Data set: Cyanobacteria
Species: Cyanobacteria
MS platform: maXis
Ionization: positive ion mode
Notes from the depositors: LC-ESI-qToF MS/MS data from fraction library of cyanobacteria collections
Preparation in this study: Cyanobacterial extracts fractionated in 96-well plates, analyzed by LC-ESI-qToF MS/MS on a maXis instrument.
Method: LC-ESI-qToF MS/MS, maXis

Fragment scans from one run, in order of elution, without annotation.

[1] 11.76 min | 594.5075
# DOMINANT (> 60 %)
594.5083
# MINOR (5–25 %)
119.0878 / 226.9474 / 254.2864 / 264.2720 / 340.3596 / 362.9280 / 428.1746 / 430.9192 / 451.7384 / 456.8501 / 457.9312 / 492.5494 / 553.3273 / 553.4500 / 578.4277 / 591.4504 / 591.4928 / 591.5364 / 591.8701 / 592.4643 / 592.6443

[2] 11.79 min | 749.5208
# DOMINANT (> 60 %)
749.5180
# MAJOR (25–60 %)
709.3803
# MINOR (5–25 %)
469.2778 / 521.3076 / 710.3834 / 711.3796 / 712.3820
# TRACE (≤ 5 %)
211.2056 / 285.2415 / 470.2789 / 494.5643 / 522.3092 / 693.3538 / 713.3893 / 745.5782

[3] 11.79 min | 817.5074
# DOMINANT (> 60 %)
749.5146
# MAJOR (25–60 %)
750.5198
# MINOR (5–25 %)
259.0751 / 285.2431 / 469.2760 / 521.3004 / 522.3006 / 582.7018 / 751.5228 / 771.4935 / 772.5155
# TRACE (≤ 5 %)
117.0697 / 203.0661 / 261.2162 / 264.1239 / 265.1392 / 325.2087 / 457.3383 / 495.5726 / 522.6099 / 718.8065 / 815.4830

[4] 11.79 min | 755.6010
# DOMINANT (> 60 %)
711.3829 / 712.3801
# MAJOR (25–60 %)
710.3809 / 751.5218 / 755.5976
# MINOR (5–25 %)
264.2681 / 470.2740 / 471.2672 / 471.3034 / 541.4726 / 618.4202 / 620.4202 / 655.3145 / 695.3500 / 711.5715 / 713.3832 / 752.4150 / 752.5368 / 753.5735
# TRACE (≤ 5 %)
280.1331 / 540.2507 / 710.8195

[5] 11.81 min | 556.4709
# DOMINANT (> 60 %)
556.4704
# MINOR (5–25 %)
208.2060 / 250.2551 / 262.2557 / 263.2584 / 265.2738 / 366.3018 / 508.5474 / 509.5515 / 518.4833 / 535.4850 / 536.4956 / 554.3649 / 554.4754
# TRACE (≤ 5 %)
226.9464 / 254.2412 / 259.1390 / 279.1344 / 280.2617 / 301.1806 / 352.0567 / 471.5003

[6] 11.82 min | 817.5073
# DOMINANT (> 60 %)
749.5147
# MAJOR (25–60 %)
469.2806 / 750.5180
# MINOR (5–25 %)
470.2720 / 521.3079 / 751.5224 / 752.5266 / 771.5025
# TRACE (≤ 5 %)
213.1255 / 235.0347 / 263.1217 / 264.1288 / 265.1422 / 351.2430 / 494.5560 / 522.3051 / 561.2963 / 657.2554 / 683.5304 / 749.3908 / 752.4341 / 815.5753

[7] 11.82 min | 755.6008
# DOMINANT (> 60 %)
711.3797 / 712.3801 / 755.5973
# MAJOR (25–60 %)
710.3825 / 751.5250 / 752.5134
# MINOR (5–25 %)
159.1208 / 175.9532 / 211.2237 / 341.2146 / 430.9040 / 522.3230 / 523.3085 / 655.3137 / 694.3614 / 695.3488 / 710.5643 / 713.3828 / 752.3849 / 752.5986 / 753.5579 / 753.6270

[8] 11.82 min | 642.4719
# DOMINANT (> 60 %)
574.4788
# MAJOR (25–60 %)
575.4782
# MINOR (5–25 %)
342.2375 / 443.1109 / 576.4861 / 596.4634 / 597.4750
# TRACE (≤ 5 %)
199.0866 / 250.2488 / 312.1696 / 390.2886 / 408.0381 / 441.3029 / 456.3468 / 494.7720 / 498.3822 / 562.4869 / 575.3754 / 595.5269 / 604.4385 / 639.8754 / 640.4463

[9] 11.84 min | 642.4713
# DOMINANT (> 60 %)
574.4791
# MAJOR (25–60 %)
575.4794 / 642.4698
# MINOR (5–25 %)
155.1442 / 158.9678 / 178.9917 / 248.1251 / 294.9428 / 302.2593 / 310.2036 / 513.3692 / 575.2071 / 576.4885 / 595.5368 / 596.4627 / 598.5411 / 600.5939 / 638.6780 / 639.4128 / 639.7952 / 640.4849 / 640.6110

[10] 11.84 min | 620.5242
# DOMINANT (> 60 %)
620.5224
# MINOR (5–25 %)
142.9442 / 313.2798 / 340.3529 / 415.0312 / 492.5390 / 550.4774 / 584.3652 / 606.5446 / 617.5656 / 618.4156 / 618.5162
# TRACE (≤ 5 %)
116.1091 / 164.9272 / 169.0862 / 186.1013 / 321.0692 / 352.8004 / 363.1557 / 522.3868 / 612.6330 / 617.4744

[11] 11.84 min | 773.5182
# DOMINANT (> 60 %)
773.5133
# MAJOR (25–60 %)
226.9500 / 494.5693 / 497.3064
# MINOR (5–25 %)
158.9628 / 165.1266 / 185.0466 / 243.0816 / 278.1810 / 338.3459 / 362.9230 / 430.9200 / 473.1023 / 495.2947 / 517.2774 / 563.4536 / 574.4934 / 636.4193 / 650.4361 / 707.4221 / 710.5965 / 771.4783

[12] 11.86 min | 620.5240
# DOMINANT (> 60 %)
620.5209
# MINOR (5–25 %)
550.4778 / 618.4125
# TRACE (≤ 5 %)
116.0746 / 142.9408 / 164.9222 / 226.9491 / 319.2348 / 483.3325 / 537.3302 / 551.4771 / 552.4825 / 554.3859 / 556.4587 / 572.4659 / 602.4988 / 604.4276 / 617.4213 / 617.4575 / 617.5627 / 618.5032 / 618.5511

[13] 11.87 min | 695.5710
# DOMINANT (> 60 %)
695.5687
# MINOR (5–25 %)
162.1147 / 178.0873 / 203.1991 / 226.9522 / 249.1416 / 268.1352 / 276.2686 / 286.9357 / 410.3568 / 530.4505 / 533.2518 / 569.5923 / 583.4822 / 630.4171 / 631.4298 / 664.4382 / 691.6190 / 692.4766 / 692.6138 / 692.9352 / 693.3501

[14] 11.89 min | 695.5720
# DOMINANT (> 60 %)
695.5698
# MINOR (5–25 %)
693.4615
# TRACE (≤ 5 %)
123.1175 / 214.1206 / 243.9421 / 311.3046 / 317.2862 / 370.2411 / 415.2628 / 431.3261 / 460.2204 / 498.8984 / 531.5248 / 595.4888 / 616.4129 / 626.4598 / 632.4240 / 664.4500 / 678.5607 / 691.7880 / 692.4535 / 693.5784

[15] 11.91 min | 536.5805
# DOMINANT (> 60 %)
536.5766
# MINOR (5–25 %)
196.1186 / 209.2070 / 243.2123 / 260.2364 / 264.2638 / 282.3163 / 284.3033 / 285.2940 / 324.3304 / 340.3739 / 395.2910 / 438.5152 / 451.8012 / 492.5538 / 494.5383 / 509.5530 / 533.4479 / 533.5392 / 533.8265 / 534.4846 / 534.5870

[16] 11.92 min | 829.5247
# DOMINANT (> 60 %)
829.5220
# MINOR (5–25 %)
118.8619 / 179.9198 / 199.0533 / 226.9506 / 420.7931 / 468.2956 / 489.2545 / 494.5601 / 519.3035 / 604.3711 / 606.4229 / 609.4802 / 622.4217 / 623.4449 / 684.6040 / 758.3980 / 765.5544 / 781.4150 / 826.4832 / 827.4218 / 827.6512

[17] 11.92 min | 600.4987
# DOMINANT (> 60 %)
600.4981
# MINOR (5–25 %)
130.0837 / 135.0979 / 164.9249 / 168.0657 / 208.2007 / 226.9516 / 243.9485 / 270.2258 / 297.1844 / 300.1665 / 310.3478 / 344.2218 / 430.9025 / 532.3743 / 556.4935 / 569.3516 / 570.3779 / 585.5020 / 597.3943 / 598.4854 / 598.9181

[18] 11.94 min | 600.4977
# DOMINANT (> 60 %)
600.4948
# MINOR (5–25 %)
124.0046 / 141.0423 / 226.9530 / 228.2348 / 261.2195 / 308.2718 / 309.1776 / 334.2655 / 346.2407 / 362.9239 / 430.9346 / 461.3951 / 493.5558 / 533.3157 / 563.5201 / 581.4727 / 597.4037 / 597.4891 / 598.4712 / 598.6469 / 598.8954

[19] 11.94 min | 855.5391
# DOMINANT (> 60 %)
855.5328
# MINOR (5–25 %)
106.0760 / 165.0909 / 180.1093 / 226.9579 / 294.9361 / 310.9298 / 345.1638 / 379.9661 / 430.9098 / 498.4182 / 582.8654 / 646.4253 / 648.4059 / 650.4244 / 651.4318 / 710.5226 / 787.5463 / 851.8329 / 852.6056 / 853.6664 / 853.7543

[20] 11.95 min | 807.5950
# DOMINANT (> 60 %)
807.5937
# MAJOR (25–60 %)
497.3057 / 551.3492
# MINOR (5–25 %)
68.9590 / 105.0678 / 123.0866 / 127.0551 / 146.1170 / 177.1699 / 226.9528 / 286.1546 / 302.1557 / 473.9153 / 498.3079 / 534.2722 / 552.3535 / 630.4161 / 641.5537 / 715.5449 / 737.5785 / 750.4326 / 805.5441

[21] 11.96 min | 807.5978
# DOMINANT (> 60 %)
807.5997
# MAJOR (25–60 %)
551.3470
# MINOR (5–25 %)
252.1069 / 430.9043 / 439.4029 / 496.3186 / 497.3051 / 498.3218 / 533.2406 / 549.3295 / 549.4492 / 552.3536 / 591.3818 / 633.2977 / 664.4752 / 674.4323 / 772.9472 / 785.4809 / 803.6016 / 805.5457 / 805.5994 / 805.7072

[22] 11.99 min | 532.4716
# DOMINANT (> 60 %)
532.4693
# MAJOR (25–60 %)
530.5242
# MINOR (5–25 %)
91.0596 / 158.9630 / 226.9466 / 284.2904 / 362.9325 / 530.4344
# TRACE (≤ 5 %)
147.1149 / 162.0898 / 162.8738 / 240.1862 / 270.3174 / 345.3342 / 369.1506 / 436.2509 / 471.7994 / 489.3738 / 506.2607 / 529.5648 / 530.3036 / 530.3881

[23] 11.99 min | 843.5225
# DOMINANT (> 60 %)
775.5334 / 776.5375
# MINOR (5–25 %)
259.0800 / 497.3070 / 519.2946 / 777.5468 / 797.5195 / 840.4955 / 841.7098
# TRACE (≤ 5 %)
313.2715 / 314.2731 / 374.2386 / 497.3706 / 498.3105 / 531.2957 / 559.2855 / 774.5295 / 776.6774 / 798.5172 / 839.4897 / 841.4953 / 841.6668

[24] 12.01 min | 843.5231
# DOMINANT (> 60 %)
775.5333
# MAJOR (25–60 %)
776.5361
# MINOR (5–25 %)
497.3104 / 498.3101 / 519.2980 / 777.5421 / 797.5127 / 798.5172
# TRACE (≤ 5 %)
239.2371 / 299.0739 / 313.2773 / 314.2747 / 323.2007 / 519.2579 / 520.3001 / 613.4767 / 776.6737 / 778.5424 / 779.5211 / 841.5522 / 841.6266 / 843.5182

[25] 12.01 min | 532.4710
# DOMINANT (> 60 %)
532.4709
# MINOR (5–25 %)
189.0592 / 226.9488 / 399.3654 / 529.3728 / 529.4160 / 530.3765 / 530.5267
# TRACE (≤ 5 %)
159.9583 / 163.0796 / 203.1628 / 284.2882 / 420.1280 / 447.3577 / 496.8072 / 514.4680 / 524.5234

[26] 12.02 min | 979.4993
# DOMINANT (> 60 %)
775.5310
# MAJOR (25–60 %)
776.5389
# MINOR (5–25 %)
118.1210 / 226.9541 / 401.9270 / 439.4995 / 448.2927 / 493.4370 / 494.5509 / 496.5719 / 499.3345 / 502.4961 / 537.2900 / 777.5422 / 797.3519 / 797.5111 / 807.5929 / 863.7132 / 933.4833 / 934.4888 / 935.4898 / 979.4877

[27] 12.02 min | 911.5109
# DOMINANT (> 60 %)
775.5333
# MAJOR (25–60 %)
776.5366
# MINOR (5–25 %)
497.3131 / 498.3170 / 777.5375
# TRACE (≤ 5 %)
68.9045 / 110.0713 / 239.2433 / 313.2755 / 383.2752 / 519.2925 / 521.3011 / 536.2159 / 560.2749 / 698.5333 / 774.0843 / 775.9138 / 776.6643 / 778.5373 / 865.4977 / 866.5699 / 867.8535

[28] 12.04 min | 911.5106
# DOMINANT (> 60 %)
775.5331
# MAJOR (25–60 %)
776.5367
# MINOR (5–25 %)
494.5775 / 497.3139 / 519.2936 / 777.5377
# TRACE (≤ 5 %)
166.0643 / 226.9469 / 233.1046 / 249.1409 / 278.1549 / 617.2437 / 753.5496 / 773.9998 / 776.6655 / 777.0704 / 778.5389 / 841.5026 / 865.4973 / 907.6161 / 908.6621 / 909.6323

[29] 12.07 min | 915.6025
# DOMINANT (> 60 %)
915.6044
# MAJOR (25–60 %)
775.5314 / 777.5420
# MINOR (5–25 %)
153.0961 / 185.2012 / 226.9580 / 231.1457 / 251.1329 / 252.1925 / 253.1068 / 326.8910 / 439.5060 / 479.2731 / 557.0946 / 601.5219 / 648.4202 / 753.5374 / 776.5295 / 790.5883 / 812.6831 / 911.5861 / 912.5946

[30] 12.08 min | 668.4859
# DOMINANT (> 60 %)
600.4984
# MAJOR (25–60 %)
601.4995
# MINOR (5–25 %)
146.1124 / 163.1177 / 205.1620 / 247.1577 / 311.2899 / 325.1660 / 340.3555 / 362.9213 / 384.4020 / 526.4805 / 530.8416 / 532.4800 / 599.4679 / 622.4843 / 624.5437 / 665.4103 / 665.4577 / 665.5520 / 666.4838 / 666.5295

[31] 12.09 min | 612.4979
# DOMINANT (> 60 %)
612.4927
# MINOR (5–25 %)
121.0679 / 296.3304 / 310.3195 / 409.1248 / 475.4200 / 503.7511 / 563.5862 / 609.6630 / 610.6472
# TRACE (≤ 5 %)
136.1106 / 280.2098 / 282.9517 / 304.2177 / 346.2863 / 371.2794 / 382.1884 / 417.3052 / 456.5131 / 462.4003 / 478.4834 / 549.5146

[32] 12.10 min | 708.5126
# DOMINANT (> 60 %)
495.2637 / 708.5101
# MAJOR (25–60 %)
439.2006 / 496.2711 / 551.3283 / 607.3886 / 663.4536 / 664.4573
# MINOR (5–25 %)
395.1928 / 440.2099 / 497.2708 / 507.1159 / 552.3330 / 553.3256 / 608.3948 / 636.4393 / 642.3978 / 665.4639 / 668.3802 / 706.4570 / 706.5234 / 706.5884

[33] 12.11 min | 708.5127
# DOMINANT (> 60 %)
495.2649 / 663.4542 / 708.5073
# MAJOR (25–60 %)
496.2721 / 551.3261 / 607.3851 / 664.4553
# MINOR (5–25 %)
439.2032 / 440.2040 / 497.2601 / 552.3259 / 553.3362 / 608.3892 / 638.4116 / 644.4368 / 665.4619 / 704.8224 / 704.9364 / 705.3615 / 705.4712 / 705.5241 / 705.5668

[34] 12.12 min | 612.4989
# DOMINANT (> 60 %)
612.4936
# MINOR (5–25 %)
118.0711 / 149.1324 / 177.1301 / 218.1378 / 262.2511 / 268.3051 / 283.3314 / 329.2627 / 330.1734 / 338.3826 / 360.2450 / 369.3146 / 416.3055 / 479.0982 / 548.5132 / 598.4742 / 609.5016 / 609.5457 / 610.3997 / 610.5117
# TRACE (≤ 5 %)
233.2243

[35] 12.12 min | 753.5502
# DOMINANT (> 60 %)
685.4337
# MAJOR (25–60 %)
588.4934 / 589.4969 / 686.4307 / 709.3794 / 711.3757 / 751.5255 / 753.5477
# MINOR (5–25 %)
177.1301 / 214.0972 / 613.5029 / 613.7815 / 618.3955 / 631.4808 / 687.4249 / 710.3765 / 712.3840 / 713.3796 / 738.5768 / 749.5129 / 750.5270 / 751.6142

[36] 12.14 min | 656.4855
# DOMINANT (> 60 %)
588.4960
# MAJOR (25–60 %)
589.5001
# MINOR (5–25 %)
590.4966 / 610.4753
# TRACE (≤ 5 %)
105.0699 / 263.1276 / 296.7179 / 315.1911 / 315.2294 / 588.0765 / 591.5114 / 611.4828 / 656.4938

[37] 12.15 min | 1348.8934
# DOMINANT (> 60 %)
685.4355 / 686.4362
# MAJOR (25–60 %)
687.4464
# MINOR (5–25 %)
162.1025 / 406.2117 / 430.9208 / 431.9382 / 449.8911 / 570.8533 / 588.4863 / 665.4998 / 686.5321 / 688.4365 / 727.4940 / 785.3144 / 787.8226 / 807.5847 / 856.4343 / 915.3508 / 1020.1341
# TRACE (≤ 5 %)
703.4457

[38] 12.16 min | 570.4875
# DOMINANT (> 60 %)
570.4880
# MAJOR (25–60 %)
262.2520 / 263.2581 / 549.5006
# MINOR (5–25 %)
121.0963 / 190.1223 / 245.2182 / 246.2290 / 250.2554 / 251.2553 / 277.2668 / 281.2636 / 282.2692 / 295.9468 / 375.2130 / 388.3294 / 499.4229 / 531.4902 / 533.5042 / 550.5026 / 567.5479 / 568.6005

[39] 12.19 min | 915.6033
# DOMINANT (> 60 %)
915.5968
# MINOR (5–25 %)
111.1196 / 218.9229 / 226.9492 / 249.1431 / 252.1908 / 265.9722 / 363.2195 / 518.3497 / 578.2890 / 685.4404 / 769.4579 / 775.5247 / 776.5245 / 782.6091 / 875.4423 / 897.0147
# TRACE (≤ 5 %)
280.1425 / 504.2458 / 613.4795 / 698.6554 / 778.5610

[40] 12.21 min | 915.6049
# DOMINANT (> 60 %)
915.6015
# MINOR (5–25 %)
226.9464 / 238.1879 / 239.2304 / 339.2798 / 753.5553 / 775.5307 / 776.5475 / 777.5382 / 912.7194
# TRACE (≤ 5 %)
134.0955 / 243.9466 / 249.1560 / 251.1228 / 588.5159 / 605.4026 / 642.4253 / 645.3494 / 680.4844 / 788.5510 / 848.6281 / 911.5911

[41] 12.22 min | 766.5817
# DOMINANT (> 60 %)
766.5767
# MAJOR (25–60 %)
226.9497
# MINOR (5–25 %)
108.0837 / 151.0586 / 153.0539 / 158.9646 / 264.2744 / 353.2376 / 362.9289 / 427.3129 / 430.9117 / 487.3579 / 498.9039 / 566.8906 / 580.4789 / 627.3159 / 632.4348 / 763.4720 / 763.5255 / 763.6251 / 764.5365 / 764.5932

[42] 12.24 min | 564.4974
# DOMINANT (> 60 %)
564.4967
# MAJOR (25–60 %)
262.2520 / 362.9244
# MINOR (5–25 %)
126.1348 / 158.9639 / 163.1482 / 226.9527 / 286.2761 / 294.9391 / 366.3834 / 426.3434 / 430.9152 / 466.5056 / 518.4647 / 522.5559 / 548.4935 / 548.5455 / 550.5192 / 561.5289 / 562.3464 / 562.3851 / 562.8626

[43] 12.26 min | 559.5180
# DOMINANT (> 60 %)
559.5158
# MINOR (5–25 %)
542.4852 / 543.5090 / 557.4160 / 557.4720
# TRACE (≤ 5 %)
188.1090 / 200.9503 / 253.1415 / 258.2188 / 270.1144 / 278.2842 / 300.3319 / 390.9736 / 440.5261 / 447.9193 / 489.3071 / 494.1043 / 497.5123 / 525.3246 / 538.5151 / 555.8220 / 557.5339

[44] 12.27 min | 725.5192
# DOMINANT (> 60 %)
685.4369
# MAJOR (25–60 %)
686.4402
# MINOR (5–25 %)
588.4902 / 687.4392 / 725.5183
# TRACE (≤ 5 %)
158.9629 / 205.1248 / 218.9353 / 266.1352 / 445.3054 / 490.3422 / 550.9200 / 589.4877 / 658.4362 / 659.4559 / 684.3690 / 685.6038 / 687.6795 / 706.5018 / 722.4683 / 722.6067 / 723.5743

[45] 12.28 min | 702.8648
# DOMINANT (> 60 %)
430.9135
# MAJOR (25–60 %)
226.9532 / 362.9247
# MINOR (5–25 %)
158.9633 / 294.9408 / 466.5286 / 494.5649 / 498.9026 / 522.5879 / 564.5018 / 565.5076 / 566.8886 / 566.9357 / 620.3281 / 632.4152 / 634.3808 / 636.4235 / 637.4080 / 638.4125 / 666.4528 / 700.4169 / 700.5407

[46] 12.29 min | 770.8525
# DOMINANT (> 60 %)
158.9639 / 226.9544 / 362.9281 / 430.9216 / 497.3076 / 519.2835 / 636.4279 / 766.5656 / 767.5876
# MAJOR (25–60 %)
227.9588 / 243.0789 / 252.0251 / 313.2804 / 399.2580 / 498.9048 / 518.2881 / 554.3969 / 578.5255 / 702.8530 / 703.4918 / 768.6043 / 770.8537

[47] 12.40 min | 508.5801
# DOMINANT (> 60 %)
508.5804
# MAJOR (25–60 %)
494.4960
# MINOR (5–25 %)
170.1001 / 228.2289 / 240.2697 / 256.3026 / 258.2766 / 266.2862 / 270.3145 / 282.3233 / 284.2994 / 351.2292 / 372.1744 / 464.4837 / 492.5404 / 506.4794 / 506.5318 / 506.5650
# TRACE (≤ 5 %)
257.2657 / 378.3723 / 488.5203 / 495.5007

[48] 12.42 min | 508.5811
# DOMINANT (> 60 %)
508.5798
# MINOR (5–25 %)
195.1887 / 228.2244 / 256.2642 / 256.3009 / 264.2747 / 266.2844 / 272.3236 / 282.3092 / 309.0062 / 370.2065 / 430.9169 / 439.1570 / 461.3482 / 464.5407 / 465.1779 / 465.5300 / 468.9028 / 489.7915 / 494.4868 / 505.3785 / 506.5569

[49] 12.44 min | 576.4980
# DOMINANT (> 60 %)
576.4956
# MINOR (5–25 %)
574.5140
# TRACE (≤ 5 %)
146.1242 / 202.9895 / 226.9527 / 252.1922 / 256.2589 / 270.9883 / 276.2790 / 362.3029 / 483.6790 / 544.3525 / 560.4930 / 561.5138 / 562.5165 / 569.2227 / 572.9230 / 573.3834 / 573.4296 / 573.4832 / 573.6262 / 574.4818

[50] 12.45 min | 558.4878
# DOMINANT (> 60 %)
558.4844
# MINOR (5–25 %)
265.2676 / 516.5040 / 537.5060 / 555.5588 / 556.4576
# TRACE (≤ 5 %)
127.1112 / 159.9681 / 264.2745 / 265.2040 / 266.2747 / 270.2745 / 282.2958 / 283.2731 / 304.3009 / 322.2830 / 355.9026 / 390.1434 / 538.4982 / 555.3853 / 555.4603 / 556.8528

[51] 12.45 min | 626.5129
# DOMINANT (> 60 %)
626.5129
# MAJOR (25–60 %)
311.2920 / 558.4879
# MINOR (5–25 %)
187.1536 / 216.9225 / 270.0390 / 301.1497 / 340.3558 / 342.3776 / 345.1711 / 360.2978 / 362.9282 / 420.8851 / 422.9101 / 437.7398 / 455.3400 / 494.5111 / 520.5739 / 585.3857 / 623.3958 / 624.4542 / 624.6357

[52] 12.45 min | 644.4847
# DOMINANT (> 60 %)
576.4948
# MAJOR (25–60 %)
577.5016 / 642.4056 / 642.5741
# MINOR (5–25 %)
125.9336 / 165.1369 / 226.9592 / 259.1776 / 273.1649 / 309.0550 / 321.1906 / 350.2629 / 355.9063 / 387.2968 / 389.1809 / 404.1920 / 431.3051 / 575.5605 / 579.5193 / 641.4985 / 641.5867 / 642.4738

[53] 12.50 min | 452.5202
# DOMINANT (> 60 %)
452.5172
# MINOR (5–25 %)
165.1266 / 190.9765 / 281.0732 / 290.8635 / 315.0245 / 449.2081 / 450.3168 / 450.8195

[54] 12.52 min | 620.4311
# DOMINANT (> 60 %)
620.4303
# MINOR (5–25 %)
158.9700 / 264.9653 / 311.2681 / 311.3070 / 333.0620 / 335.0751 / 358.3639 / 366.3083 / 379.1880 / 380.1930 / 479.3312 / 522.6103 / 528.8229 / 531.4855 / 532.0041 / 577.2832 / 602.5822 / 616.4398 / 618.4049 / 618.4892 / 618.5260
